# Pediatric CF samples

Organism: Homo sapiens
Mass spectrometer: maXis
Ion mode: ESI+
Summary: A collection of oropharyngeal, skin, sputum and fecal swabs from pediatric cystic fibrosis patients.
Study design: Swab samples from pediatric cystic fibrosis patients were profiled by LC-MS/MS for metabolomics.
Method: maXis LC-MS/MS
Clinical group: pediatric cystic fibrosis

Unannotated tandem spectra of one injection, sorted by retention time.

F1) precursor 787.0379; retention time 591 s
117.0909 213
175.1331 148
186.1209 321
215.1423 152
244.1642 148
273.1855 148
389.2544 159
447.2910 301
505.3330 237
563.3743 160
621.4109 206
784.5643 268
785.5360 158
787.0393 999

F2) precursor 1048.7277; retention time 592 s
117.0900 207
175.1324 178
273.1837 133
291.2191 131
332.2272 150
371.2456 172
679.4495 155
795.5348 173
796.5393 165
1045.2490 488
1045.7595 999
1046.2561 338
1046.7535 375
1048.7374 608

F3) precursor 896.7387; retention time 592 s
133.0840 69
271.2661 82
283.2611 999
284.1721 58
284.2662 174
292.8697 61
371.2313 69
483.3730 119
627.5095 73
840.6740 68
892.4789 70
893.5858 87
894.6500 109
896.7350 330

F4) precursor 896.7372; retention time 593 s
85.0998 104
177.1101 112
277.2212 83
283.2626 999
284.2663 486
285.2662 114
327.2857 94
339.1717 97
441.1278 94
511.1120 92
893.4814 161
893.5882 137
894.5793 79
896.7476 398

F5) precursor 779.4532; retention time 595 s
115.0746 130
117.0908 161
175.1305 206
177.1143 59
184.0719 60
215.1649 78
231.1560 82
233.1708 51
291.2128 57
445.2777 47
677.3834 49
777.4672 56
777.6213 51
779.4545 999

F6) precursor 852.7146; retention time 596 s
177.1248 72
195.1460 63
283.2628 999
307.2270 58
309.2712 55
327.2887 73
358.0886 51
400.2387 64
568.4360 65
599.3821 61
807.9880 56
849.6523 71
850.9940 51
852.7066 211

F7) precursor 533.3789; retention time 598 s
105.0712 74
147.0421 110
151.1140 76
163.1385 57
170.1057 63
175.1072 83
249.1057 90
251.1223 74
295.2576 78
319.2493 74
341.3034 72
475.3565 84
531.3860 153
533.3762 999

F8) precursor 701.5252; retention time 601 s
157.1217 290
175.1307 430
223.0627 435
233.1751 640
355.0679 955
371.1008 999
372.1033 476
389.2545 377
429.0903 379
445.1203 493
447.2881 417
621.4261 330
679.4559 368
701.5350 367

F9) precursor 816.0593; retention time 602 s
117.0902 213
175.1325 277
186.1232 287
215.1441 266
233.1737 270
244.1643 352
389.2497 234
447.2926 299
505.3329 199
563.3746 218
813.0772 217
813.5837 478
813.6426 216
816.0608 999

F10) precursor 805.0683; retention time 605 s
175.1323 563
231.1614 333
283.2637 503
291.2147 471
349.2633 397
359.0208 424
389.2536 340
415.0818 383
471.1470 718
527.2074 999
583.2751 653
713.4125 498
714.4111 735
736.5309 440

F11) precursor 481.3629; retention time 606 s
97.0660 62
119.0842 85
137.1315 59
146.9618 59
175.1440 82
183.1709 63
229.1960 82
275.1548 50
282.2744 63
357.2750 82
415.2674 68
424.9787 54
479.3745 133
481.3631 999

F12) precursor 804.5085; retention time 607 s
117.0909 144
157.1208 255
175.1330 167
283.2591 327
313.0160 143
341.0133 999
342.0145 254
359.0219 461
360.0312 167
415.0849 243
416.0833 171
505.3314 258
527.2100 156
583.2689 182

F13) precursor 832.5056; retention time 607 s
309.2763 496
310.2796 174
351.0712 194
359.0200 195
367.0307 349
381.1478 208
435.2006 238
481.2072 229
489.3884 430
537.2657 999
538.2704 323
639.3318 895
640.3370 270
829.6434 255

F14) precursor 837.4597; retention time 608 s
133.0852 30
163.0715 27
233.1724 49
309.2776 292
310.2831 56
311.2934 48
640.3367 29
781.3921 72
782.3994 27
834.6841 35
835.4782 220
835.6317 31
835.7103 32
837.4589 999

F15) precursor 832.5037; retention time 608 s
149.1290 159
291.2294 236
309.2782 945
310.2794 194
335.1487 232
407.1374 158
409.2194 174
415.0906 170
437.2232 174
481.2050 229
537.2601 744
538.2694 221
639.3347 999
640.3365 380

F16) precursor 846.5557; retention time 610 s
185.1524 129
337.0190 93
355.0291 999
356.0321 250
373.0377 101
411.0944 449
467.1493 103
485.1631 146
541.2250 159
598.3029 101
815.5633 87
842.5876 89
844.5737 161
844.6550 86

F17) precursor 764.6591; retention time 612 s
97.0961 74
145.1002 91
175.1413 67
184.0725 340
185.0785 76
283.2615 999
284.2635 361
337.1003 187
353.2293 63
737.5103 95
761.4476 104
761.5850 84
762.5930 81
764.6523 138

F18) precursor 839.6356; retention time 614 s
87.0440 157
115.0737 173
175.1313 216
186.1220 119
233.1748 369
349.2589 151
365.1430 156
621.4337 116
836.7032 129
837.4634 999
837.5549 150
837.5945 139
837.6605 148
837.7027 188

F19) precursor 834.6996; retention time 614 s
133.0850 119
175.1326 87
177.1095 80
233.1753 135
309.2780 999
310.2784 103
311.2918 82
537.2675 123
549.4227 92
639.3371 82
831.5728 78
831.6769 122
832.5669 90
834.7072 342

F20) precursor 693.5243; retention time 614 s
135.1208 82
209.1546 104
245.1861 87
265.1067 112
267.1212 83
281.1346 108
295.1593 107
351.2290 130
357.2685 106
505.3886 92
539.4363 84
690.5781 83
691.5164 396
693.5281 999

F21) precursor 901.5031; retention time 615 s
88.0471 46
283.2668 177
284.2710 36
445.2303 56
457.2484 34
507.1254 101
897.6790 98
897.7675 44
898.6248 46
898.7217 50
899.5767 62
899.6202 49
899.6892 104
901.5071 999

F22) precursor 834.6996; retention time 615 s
117.0909 103
175.1290 127
233.1772 59
271.2592 73
291.2337 100
309.2755 999
310.2814 218
447.3044 56
563.3719 67
830.6409 76
831.6070 82
832.6317 62
832.6985 79
834.6938 177

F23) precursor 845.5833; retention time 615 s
117.0905 402
175.1349 513
186.1215 384
215.1400 448
233.1744 344
273.1862 365
505.3364 358
621.4131 467
737.4996 386
842.1030 779
842.6064 561
843.1028 559
843.5935 415
845.5778 999

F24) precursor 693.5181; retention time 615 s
125.0502 131
135.0389 116
175.1401 100
179.0677 127
237.0772 95
283.2564 156
297.1384 97
345.2378 111
418.3288 106
690.4835 101
690.5433 140
691.4791 572
691.5438 311
693.5269 999

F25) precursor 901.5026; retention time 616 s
161.1197 69
220.1907 55
283.2569 212
284.2608 104
405.2630 54
459.3610 57
551.2119 54
558.3749 68
897.5931 58
898.6936 120
898.7654 104
899.4715 64
899.6795 90
901.5073 999

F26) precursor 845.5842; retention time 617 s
117.0901 286
186.1229 315
233.1737 451
273.1913 297
302.2072 252
447.2921 393
505.3343 328
563.3801 375
621.4149 325
795.5426 292
842.1059 579
842.6033 533
843.1113 390
845.5892 999

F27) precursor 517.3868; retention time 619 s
133.1026 81
171.1379 122
178.0924 84
184.8917 102
193.1313 96
216.9210 68
223.1257 91
232.1057 84
233.1133 999
235.1328 538
259.1669 72
350.2955 82
515.3924 106
517.3851 529

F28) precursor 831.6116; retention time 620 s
117.0912 792
175.1319 264
233.1742 636
302.2115 287
309.2787 896
337.1022 238
517.3853 894
518.3917 350
639.3360 271
652.5892 247
668.6234 318
828.6123 255
829.5855 432
829.6381 999

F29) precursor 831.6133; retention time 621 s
115.0736 266
117.0923 284
175.1321 675
291.2119 334
309.2743 616
337.0963 363
349.2585 240
389.2480 258
517.3815 999
518.3841 330
619.3973 232
679.4722 288
828.6246 268
829.6354 967

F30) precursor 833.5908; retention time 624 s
117.0881 990
157.1225 823
175.1330 533
186.1251 575
233.1727 912
291.2144 765
309.2796 999
505.3356 735
517.3839 905
518.3851 465
519.3976 580
830.6422 773
831.5672 477
831.6207 643

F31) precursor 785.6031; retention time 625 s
105.0722 110
131.0835 100
167.1427 144
184.0727 620
231.2185 103
243.2121 130
260.2343 104
337.1034 118
570.5434 109
588.5333 125
720.5339 145
783.5321 231
783.8683 107
785.6068 999

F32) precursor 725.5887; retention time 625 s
283.2569 72
284.2628 129
337.1031 84
395.3629 68
411.2929 64
411.3629 86
447.2912 77
505.3322 121
554.3768 82
563.3801 123
621.4236 98
722.5330 103
723.5687 145
725.5867 999

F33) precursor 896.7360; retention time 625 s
95.0854 58
177.1070 71
183.2060 75
219.2078 64
279.2352 71
283.2626 999
284.2628 132
307.2641 55
413.3736 55
466.3105 66
892.7167 79
893.6405 93
894.6544 75
896.7469 364

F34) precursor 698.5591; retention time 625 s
135.1206 171
201.1606 161
250.2498 160
262.2513 999
387.2461 218
488.4756 189
629.4554 160
630.5472 184
680.5513 206
695.4993 147
695.5582 379
696.5356 193
696.5547 256
698.5688 611

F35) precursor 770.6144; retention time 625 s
199.1718 290
249.1537 102
260.2350 119
261.2211 140
278.2418 186
283.2612 112
291.1937 110
337.1059 181
459.3754 102
627.5393 102
766.5734 105
767.4810 129
767.6359 132
770.6183 999

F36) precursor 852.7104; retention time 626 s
133.0846 56
134.0875 50
199.1679 63
233.1785 65
283.2620 999
284.2629 115
309.1956 61
331.2643 50
444.8388 52
565.4252 58
849.6547 65
850.4939 46
850.5386 46
852.7112 365

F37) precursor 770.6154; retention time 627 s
133.0848 244
184.0714 216
199.1693 247
233.1756 152
235.1343 116
277.2113 104
283.2624 150
285.2603 103
337.1022 176
360.1438 118
630.5466 108
767.5314 133
768.5925 246
770.6170 999

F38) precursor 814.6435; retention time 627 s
117.0906 131
159.1291 109
199.1693 463
223.1259 125
233.1745 151
283.2602 102
365.1381 108
678.5982 167
679.6006 127
745.5683 102
810.6274 105
811.6320 156
812.5935 174
814.6423 999

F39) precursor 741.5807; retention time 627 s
97.1017 78
133.0824 87
177.1619 78
184.1196 81
187.1175 89
229.1815 78
233.1560 79
309.2862 154
401.2268 81
411.2531 81
543.5080 98
738.6166 104
739.5666 312
741.5793 999

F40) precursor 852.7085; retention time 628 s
133.0951 56
157.0143 43
175.1320 73
177.1240 46
239.1491 42
283.2623 999
284.2628 143
365.1401 51
415.3391 90
848.6837 65
849.5977 40
850.6385 88
850.7001 45
852.7111 223

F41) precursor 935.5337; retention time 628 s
207.0900 101
279.2310 85
285.1928 80
309.2724 147
356.0385 85
495.2570 85
597.4454 107
815.5467 84
931.6526 98
933.5186 83
933.6499 110
933.6950 106
933.7624 188
935.5336 999

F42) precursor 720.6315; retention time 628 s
157.1208 231
175.1315 87
283.2619 999
284.2625 141
331.1959 79
387.2363 82
411.3705 114
447.2867 92
505.3290 75
521.4020 81
717.5003 147
718.4899 168
718.5386 74
720.6368 239

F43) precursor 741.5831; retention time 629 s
126.1365 59
133.1198 64
147.1144 60
150.1291 57
213.1792 60
309.2757 92
327.2435 64
397.3806 66
515.3217 62
738.5524 62
739.4193 66
739.4899 89
739.5618 135
741.5798 999

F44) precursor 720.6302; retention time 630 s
99.0775 64
115.0767 72
175.1332 106
233.1728 75
283.2603 999
284.2621 91
291.2137 104
447.2972 72
505.3263 125
564.3785 75
679.4652 67
717.4924 110
717.5401 100
720.6316 367

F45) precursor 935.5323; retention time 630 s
117.0907 49
135.1046 61
321.2361 48
332.1856 43
349.0145 55
395.0219 90
413.0274 197
414.0392 43
469.0939 77
526.1692 49
728.5327 43
932.6943 80
933.6947 88
935.5330 999

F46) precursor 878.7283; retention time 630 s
157.1228 82
175.1279 68
177.1129 84
273.1866 79
293.2493 77
309.2768 999
310.2830 413
353.3147 95
565.4198 64
678.5905 65
874.6154 65
875.5202 76
875.6079 82
878.7314 430

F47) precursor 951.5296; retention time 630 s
115.0796 75
226.9485 127
233.1418 52
251.2144 54
291.2108 51
423.3594 55
544.3389 84
700.5872 56
891.4825 55
947.6607 60
948.6926 62
949.5436 181
949.6884 85
951.5291 999

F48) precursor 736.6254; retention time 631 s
89.0582 98
139.0768 70
183.1086 100
184.0722 999
239.1754 92
307.2639 100
323.2543 125
325.2728 151
343.2933 105
421.3537 88
443.3325 102
454.3003 103
733.5246 83
734.5547 137

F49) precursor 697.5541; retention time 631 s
167.1046 96
187.1037 62
216.9186 55
221.1929 61
231.0989 84
262.2528 86
283.2600 66
307.1901 60
387.2497 67
630.5308 55
694.5237 66
695.4589 107
695.5442 337
697.5565 999

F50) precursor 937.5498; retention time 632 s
279.2331 19
395.0275 55
396.0313 16
413.0335 57
414.0516 13
469.0941 20
470.1012 19
525.1602 14
881.4993 14
935.5344 263
935.6668 16
935.7148 14
935.7521 18
937.5479 999

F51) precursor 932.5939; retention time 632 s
393.0121 161
395.0219 672
396.0224 158
411.0164 290
413.0343 999
414.0343 160
467.0814 181
469.0934 479
470.1026 144
523.1489 148
525.1655 650
526.1602 272
581.2275 207
655.2933 248

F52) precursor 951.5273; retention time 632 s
117.0940 75
145.0991 70
151.1095 67
153.0966 79
194.1179 87
233.1763 79
467.1016 68
947.5169 72
947.7050 67
948.7107 108
949.5543 236
949.6569 67
949.7429 125
951.5328 999

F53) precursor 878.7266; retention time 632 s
133.0850 49
157.1240 76
175.1324 59
309.2784 999
310.2831 234
563.4099 62
795.5376 49
823.5648 48
844.6342 52
874.5936 102
874.6657 50
875.1044 168
875.6064 61
878.7262 329

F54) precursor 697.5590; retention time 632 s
105.0708 50
151.0169 63
175.1429 47
227.1214 50
262.2502 68
337.1004 48
387.2495 188
399.2405 62
415.2812 54
510.3561 60
630.5563 51
694.4774 53
695.5491 312
697.5605 999

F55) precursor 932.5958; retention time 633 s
393.0046 398
395.0222 765
411.0205 589
413.0320 924
414.0343 229
467.0782 297
469.0975 980
470.1009 271
525.1576 999
526.1624 259
581.2209 396
655.2897 367
711.3597 474
841.4996 185

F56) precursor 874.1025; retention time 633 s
117.0903 220
157.1198 184
175.1286 184
186.1250 341
215.1410 204
233.1744 235
244.1632 184
389.2429 287
447.2906 212
563.3746 353
871.1273 311
871.6267 760
872.1378 319
874.1050 999

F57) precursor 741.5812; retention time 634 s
133.0721 64
149.0375 62
151.1080 77
165.1220 74
177.1129 72
299.0549 70
309.2715 95
573.4453 60
676.6171 61
738.5587 66
738.6482 96
739.5544 198
739.5899 168
741.5834 999

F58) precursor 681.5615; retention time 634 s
187.0342 46
199.1684 192
283.2603 82
284.2621 50
333.2371 46
337.1044 357
338.1093 68
365.1347 999
366.1405 114
381.2275 59
678.5991 133
679.4564 49
679.5241 59
681.5585 362

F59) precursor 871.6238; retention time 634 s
117.0894 528
157.1223 637
159.1370 356
175.1325 936
186.1223 840
215.1464 361
233.1745 674
244.1623 442
291.2135 690
447.2938 328
505.3305 429
621.4189 357
869.1436 352
871.6228 999

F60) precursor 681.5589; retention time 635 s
199.1691 215
200.1722 56
283.2660 71
284.2613 59
337.1038 354
338.1077 71
339.1091 52
365.1354 999
366.1310 199
369.2354 72
679.4517 93
679.5403 129
679.5809 117
681.5577 738

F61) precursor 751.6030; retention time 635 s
114.0707 84
177.1133 76
181.0825 76
227.2005 656
228.2012 181
307.2641 91
309.2816 85
311.2902 200
312.2954 272
464.3128 86
748.5887 152
749.4942 95
749.5892 202
751.5954 999

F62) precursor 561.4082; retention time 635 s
100.1084 92
123.0824 92
133.0840 132
199.1729 79
255.2306 107
275.1215 175
275.1556 81
277.1455 160
310.3113 75
422.3708 82
544.4489 85
559.3867 205
559.5120 420
561.4047 999

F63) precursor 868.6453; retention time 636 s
117.0899 813
157.1202 532
175.1328 990
186.1259 262
215.1458 398
233.1727 999
273.1862 375
291.2145 405
302.2043 382
389.2486 281
621.4183 396
679.4557 270
795.5397 238
868.6476 468

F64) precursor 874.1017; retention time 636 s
117.0900 158
175.1342 201
186.1216 267
215.1432 232
233.1726 197
244.1652 271
273.1844 199
447.2897 209
505.3393 153
679.4629 166
871.1272 276
871.6250 561
872.1237 265
874.1030 999

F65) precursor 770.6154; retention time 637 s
149.1286 84
151.0727 78
199.1675 290
217.9362 75
227.1368 104
244.1795 115
285.2748 73
325.2029 94
427.2779 109
767.4911 83
767.5847 249
767.6118 276
768.5652 130
770.6177 999

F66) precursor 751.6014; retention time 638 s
109.0992 96
165.0934 70
217.1935 76
284.2697 92
309.2742 195
311.2980 211
312.2883 112
343.2177 70
353.2305 80
683.4573 96
725.4940 122
749.5143 205
749.5664 227
751.6051 999

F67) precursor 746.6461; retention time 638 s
184.0740 50
226.9503 63
227.1250 84
309.2785 999
310.2811 151
311.2939 217
397.2206 114
415.2295 46
678.5931 89
725.8422 53
743.5193 52
743.5845 54
744.5472 54
744.5774 49

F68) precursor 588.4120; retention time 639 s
108.0842 320
117.0916 449
175.1285 428
186.1228 328
233.1715 489
307.1833 559
389.2492 318
397.3472 337
411.3567 361
447.2906 999
505.3363 685
563.3702 664
585.4532 644
586.4385 452

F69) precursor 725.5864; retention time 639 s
117.0933 87
157.1210 101
175.1327 152
199.1663 87
233.1767 85
283.2648 130
291.2180 84
389.2519 137
447.2898 75
505.3312 82
583.8935 74
679.4561 93
723.5724 126
725.5900 999

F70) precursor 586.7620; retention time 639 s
117.0901 729
149.0577 531
175.1369 453
273.1944 374
309.2237 368
329.2069 466
387.2310 607
389.2463 759
397.3480 596
398.3419 359
409.2602 420
447.2936 710
505.3414 999
563.3679 481

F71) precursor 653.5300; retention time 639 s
105.0716 54
175.1135 57
209.1147 98
261.1126 67
264.2709 77
300.2866 84
337.1006 999
338.1023 246
401.2288 118
411.3692 83
638.6030 90
651.5144 182
651.5535 114
653.5371 691

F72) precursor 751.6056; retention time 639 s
209.1489 80
221.1175 72
227.1985 101
284.2668 73
309.2762 180
310.2823 106
311.2913 276
312.2981 69
462.2962 70
465.3532 70
748.6480 127
749.5067 252
749.5960 125
751.6039 999

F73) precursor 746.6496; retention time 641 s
155.0975 41
184.0719 65
309.2763 999
310.2807 222
311.2881 281
335.2194 47
405.2460 38
415.2261 43
678.5960 93
679.5968 45
725.7957 38
743.5619 77
744.5764 39
744.6325 40

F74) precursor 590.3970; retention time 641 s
117.0889 117
199.1707 134
227.2004 124
233.1720 179
313.1948 130
389.2493 170
390.2538 137
409.2619 133
447.2877 174
505.3388 170
563.3730 206
587.5503 337
588.5496 167
590.3958 999

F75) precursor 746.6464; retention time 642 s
135.1160 55
139.1161 45
227.1226 48
309.2780 999
310.2797 218
311.2970 255
312.2940 75
591.4238 58
677.5010 51
678.6081 49
742.5709 61
743.5484 67
743.5866 44
746.6519 59

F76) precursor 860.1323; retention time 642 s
117.0917 251
157.1209 347
175.1324 290
204.1522 176
215.1627 261
233.1739 302
302.7198 145
349.2556 145
563.3759 141
795.5353 143
856.6129 330
857.6089 267
857.6671 999
858.5854 420

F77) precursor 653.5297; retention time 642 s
83.0503 42
109.1050 46
125.0639 46
158.9714 39
168.1139 38
223.1291 42
282.2721 41
337.1017 999
338.1097 115
345.2335 45
369.2466 46
401.2302 73
651.5160 182
653.5328 514

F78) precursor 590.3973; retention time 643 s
117.0922 185
175.1307 318
199.1673 139
233.1737 196
307.1827 152
371.2381 160
389.2496 369
438.2851 140
447.2905 270
467.2991 131
505.3372 418
587.5532 356
588.5492 218
590.3979 999

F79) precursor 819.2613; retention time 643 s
99.0818 189
115.0747 258
117.0910 579
157.1237 221
175.1319 999
233.1725 412
291.2133 271
305.8757 295
447.2916 318
795.5571 259
796.5351 201
815.5608 202
815.6812 231
816.6556 226

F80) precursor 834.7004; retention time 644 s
175.1353 58
183.2069 47
233.1746 51
279.2243 57
291.2699 49
309.2782 999
310.2779 138
311.2937 94
353.3072 54
525.3550 59
634.5659 59
652.5840 60
832.6678 68
834.7026 219

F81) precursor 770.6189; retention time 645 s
137.1334 45
184.0722 118
203.1742 44
359.1789 41
365.1337 73
459.3020 52
477.2751 50
578.4618 46
701.4634 42
767.5010 48
767.6002 115
768.5083 45
768.5989 84
770.6249 999

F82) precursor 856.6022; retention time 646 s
115.0737 317
117.0917 362
200.1215 241
233.1744 677
234.1775 378
283.2623 525
852.7098 308
853.5823 344
853.6310 246
853.7153 495
854.1247 423
854.6260 999
854.7186 605
856.5937 709

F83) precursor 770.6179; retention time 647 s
115.0725 65
173.1189 58
283.2638 95
285.2459 69
317.2059 71
411.4088 55
423.3515 63
439.3744 52
629.4401 59
766.6049 68
767.5878 252
768.5248 84
768.5927 177
770.6191 999

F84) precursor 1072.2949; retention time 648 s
157.1240 251
175.1308 999
206.1416 236
217.1772 277
233.1770 480
270.7103 283
273.1875 529
291.2090 312
322.2256 277
407.3103 268
563.3984 268
622.4425 256
708.5002 246
1072.2931 801

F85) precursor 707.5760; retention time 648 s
133.1046 101
171.1154 110
244.1588 77
273.2236 76
309.2798 134
311.2926 267
312.2948 132
345.2443 81
365.1344 792
366.1392 247
420.2443 79
504.3838 86
705.4933 155
707.5767 999

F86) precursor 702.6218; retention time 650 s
264.2677 174
309.2759 999
310.2821 132
311.2857 166
312.2975 67
317.1597 57
339.2860 59
365.1367 63
387.2448 105
403.2419 69
417.2251 93
699.5469 227
700.4713 64
700.5453 119

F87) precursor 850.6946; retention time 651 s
233.1750 163
279.2280 130
283.2601 501
307.2583 999
308.2311 127
308.2645 282
323.2593 259
482.3292 106
565.4164 135
779.6204 112
847.6787 183
848.6452 224
848.7028 183
850.6890 181

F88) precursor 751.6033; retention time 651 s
213.1387 39
217.1134 36
261.1479 36
275.1950 37
309.2788 131
310.2841 100
311.2937 140
683.4559 36
748.5845 50
748.6667 39
749.4540 46
749.5205 51
749.6019 143
751.6021 999

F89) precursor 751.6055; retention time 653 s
123.0784 43
207.1371 37
221.1254 47
279.1617 36
309.2771 171
310.2779 201
311.2960 139
312.2994 114
465.3321 43
747.5706 39
748.5906 39
749.5460 86
749.5897 138
751.6067 999

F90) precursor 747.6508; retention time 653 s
133.0722 26
227.1961 32
262.2510 54
263.2568 52
264.2597 25
309.2780 999
310.2809 221
311.2928 128
465.3336 37
726.1845 28
744.6040 25
745.5237 40
745.5854 48
747.6439 35

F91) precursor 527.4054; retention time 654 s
137.1356 68
149.1470 46
175.1088 56
195.1387 53
240.0919 43
240.2072 44
241.1239 68
243.1357 999
244.1359 119
245.1383 81
337.1322 50
417.4005 56
525.4104 106
527.4112 508
